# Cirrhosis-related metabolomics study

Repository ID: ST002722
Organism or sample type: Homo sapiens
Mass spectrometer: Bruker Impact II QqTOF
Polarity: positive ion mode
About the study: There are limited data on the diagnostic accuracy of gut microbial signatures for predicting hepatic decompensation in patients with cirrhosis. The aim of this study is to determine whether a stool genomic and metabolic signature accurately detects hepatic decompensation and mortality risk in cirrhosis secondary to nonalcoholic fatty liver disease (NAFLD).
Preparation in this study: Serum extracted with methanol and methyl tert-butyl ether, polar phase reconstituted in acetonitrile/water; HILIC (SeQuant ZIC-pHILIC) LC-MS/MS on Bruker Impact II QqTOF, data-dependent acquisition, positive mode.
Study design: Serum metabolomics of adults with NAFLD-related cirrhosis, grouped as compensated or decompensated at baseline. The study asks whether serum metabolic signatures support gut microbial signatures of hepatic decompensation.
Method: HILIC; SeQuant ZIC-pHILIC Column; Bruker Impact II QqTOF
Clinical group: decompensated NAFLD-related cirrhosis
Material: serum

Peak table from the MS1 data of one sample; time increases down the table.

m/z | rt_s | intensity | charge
123.082 | 12 | 5.2e2 | -
168.070 | 12 | 5.9e2 | -
115.087 | 14 | 6.6e2 | -
211.170 | 14 | 5.9e2 | -
420.335 | 16 | 6.1e2 | -
199.170 | 16 | 6.8e2 | -
133.105 | 17 | 4.4e2 | -
311.295 | 18 | 8.5e2 | -
210.085 | 19 | 6.7e2 | -
153.066 | 19 | 6.0e2 | -
239.148 | 19 | 5.5e2 | -
282.279 | 19 | 4.2e2 | -
251.989 | 21 | 5.7e2 | -
137.072 | 22 | 4.0e2 | -
340.036 | 22 | 7.2e2 | -
147.114 | 22 | 5.2e2 | -
313.272 | 22 | 6.1e2 | -
561.312 | 22 | 4.4e2 | -
329.211 | 23 | 7.4e2 | -
181.072 | 23 | 5.3e2 | -
227.202 | 25 | 5.5e2 | -
723.939 | 25 | 4.6e2 | -
391.286 | 25 | 6.2e2 | -
251.186 | 25 | 5.4e2 | -
244.192 | 26 | 4.5e2 | -
211.169 | 28 | 6.8e2 | -
420.331 | 29 | 7.7e2 | -
229.199 | 29 | 7.3e2 | -
296.117 | 33 | 8.2e2 | -
269.244 | 33 | 5.6e2 | -
123.081 | 34 | 7.0e2 | -
115.087 | 34 | 4.9e2 | -
283.263 | 35 | 9.4e2 | -
628.377 | 35 | 7.9e2 | -
100.076 | 35 | 4.5e2 | -
371.316 | 35 | 4.3e2 | -
345.206 | 37 | 6.6e2 | -
89.060 | 37 | 6.3e2 | -
144.103 | 37 | 6.3e2 | -
171.102 | 37 | 4.6e2 | -
